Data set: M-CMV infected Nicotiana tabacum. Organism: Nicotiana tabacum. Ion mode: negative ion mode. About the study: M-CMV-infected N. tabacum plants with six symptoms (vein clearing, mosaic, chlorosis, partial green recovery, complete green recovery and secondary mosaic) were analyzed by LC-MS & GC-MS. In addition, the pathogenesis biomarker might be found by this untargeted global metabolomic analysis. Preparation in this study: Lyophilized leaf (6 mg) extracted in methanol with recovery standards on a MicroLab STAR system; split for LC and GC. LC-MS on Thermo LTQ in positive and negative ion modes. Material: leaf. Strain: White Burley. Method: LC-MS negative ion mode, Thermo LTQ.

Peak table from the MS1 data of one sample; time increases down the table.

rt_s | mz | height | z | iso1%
218 | 413.2 | 8.1e3 | 1 | 27
219 | 431.3 | 1.7e4 | 1 | 24
219 | 444.4 | 4.5e3 | - | -
220 | 821.3 | 3.1e5 | 1 | 41
220 | 843.2 | 7.8e3 | 1 | 53
221 | 698.4 | 1.2e4 | 1 | 44
221 | 221.1 | 4.8e3 | - | -
224 | 83.1 | 8.0e3 | - | -
227 | 938.2 | 9.2e3 | 1 | 45
228 | 821.3 | 4.6e3 | 1 | 80
229 | 803.4 | 2.4e4 | 1 | 44
229 | 341.2 | 4.8e3 | 1 | 15
229 | 857.3 | 4.7e3 | 1 | 46
229 | 402.0 | 4.7e3 | - | -
230 | 835.4 | 2.4e5 | 1 | 43
230 | 401.4 | 1.1e4 | - | -
231 | 357.2 | 9.0e3 | - | -
232 | 369.0 | 1.3e4 | 1 | 24
234 | 805.3 | 1.3e4 | 1 | 41
234 | 449.3 | 4.5e3 | 1 | 27
237 | 413.2 | 1.6e4 | 1 | 19
237 | 803.2 | 4.7e3 | 1 | 49
238 | 357.2 | 1.0e4 | 1 | 17
239 | 819.3 | 1.1e4 | 1 | 49
242 | 371.2 | 8.2e3 | 1 | 25
244 | 242.1 | 4.5e4 | 1 | 15
246 | 858.6 | 7.2e3 | - | -
248 | 836.7 | 9.0e3 | - | -
249 | 158.1 | 1.5e6 | 1 | 8
249 | 143.1 | 6.3e3 | - | -
249 | 827.4 | 5.7e3 | 1 | 64
250 | 805.4 | 1.5e5 | 1 | 42
250 | 156.5 | 5.9e4 | - | -
250 | 204.1 | 1.2e4 | 1 | 16
250 | 327.2 | 3.9e5 | 1 | 19
250 | 157.4 | 2.2e5 | - | -
250 | 349.2 | 6.7e3 | 1 | 22
250 | 363.1 | 5.0e3 | 1 | 40
250 | 656.0 | 4.6e3 | 1 | 30
250 | 411.0 | 6.7e3 | 1 | 23
250 | 155.2 | 6.6e3 | - | -
252 | 803.4 | 1.1e4 | 1 | 66
253 | 321.1 | 5.0e3 | 1 | 20
254 | 186.1 | 1.3e4 | - | -
254 | 333.3 | 5.2e3 | 1 | 37
256 | 173.1 | 5.6e3 | 1 | 12
257 | 835.3 | 1.5e4 | 1 | 43
257 | 329.3 | 8.5e3 | 1 | 24
258 | 399.2 | 8.7e3 | 1 | 19
259 | 967.3 | 5.5e3 | 1 | 59
262 | 371.1 | 5.1e3 | 1 | 20
264 | 329.3 | 1.6e5 | 1 | 20
264 | 413.0 | 5.1e3 | 1 | 27
265 | 803.4 | 2.4e5 | 1 | 46
265 | 401.2 | 1.1e4 | 1 | 13
265 | 825.4 | 9.6e3 | 1 | 45
267 | 329.3 | 4.6e4 | 1 | 19
267 | 353.3 | 2.1e4 | 1 | 23
270 | 456.5 | 4.5e3 | - | -
270 | 456.4 | 8.8e3 | 1 | 26
272 | 311.3 | 1.1e4 | 1 | 21
274 | 523.0 | 5.0e3 | 1 | 35
274 | 349.3 | 4.8e3 | 1 | 30
276 | 341.3 | 5.4e3 | 1 | 28
277 | 309.2 | 2.0e4 | 1 | 19
278 | 579.3 | 7.5e3 | 1 | 28
278 | 197.1 | 6.4e3 | - | -
280 | 309.2 | 2.8e4 | 1 | 23
281 | 555.3 | 5.2e3 | 1 | 29
282 | 157.1 | 1.3e4 | - | -
284 | 715.0 | 1.3e4 | 1 | 39
284 | 187.1 | 6.6e3 | - | -
285 | 293.2 | 2.1e5 | 1 | 18
285 | 377.0 | 1.2e4 | 1 | 25
285 | 329.3 | 4.6e3 | - | -
286 | 305.1 | 5.2e3 | 1 | 23
290 | 447.3 | 9.6e3 | 1 | 26
290 | 311.2 | 1.2e4 | 1 | 19
293 | 311.3 | 1.4e4 | 1 | 23
293 | 483.1 | 8.3e3 | 1 | 35
293 | 197.2 | 6.2e3 | - | -
294 | 423.3 | 5.1e3 | 1 | 24
294 | 315.3 | 6.5e3 | 1 | 22
295 | 309.3 | 1.7e4 | 1 | 18
296 | 503.4 | 5.8e3 | 1 | 33
297 | 277.3 | 1.4e4 | 1 | 23
297 | 291.2 | 7.8e3 | - | -
298 | 437.2 | 5.2e3 | 1 | 28
298 | 569.4 | 6.0e3 | 1 | 33
299 | 190.3 | 3.7e5 | 1 | 10
300 | 189.2 | 4.6e4 | - | -
300 | 226.2 | 1.8e4 | - | -
300 | 171.2 | 7.7e3 | - | -
301 | 505.4 | 8.2e3 | 1 | 32
302 | 250.3 | 5.0e3 | - | -
302 | 315.3 | 4.5e3 | - | -
302 | 337.2 | 3.9e4 | 1 | 25
302 | 307.4 | 9.2e3 | 1 | 29
302 | 292.2 | 7.4e3 | - | -
302 | 697.1 | 5.5e3 | 1 | 51
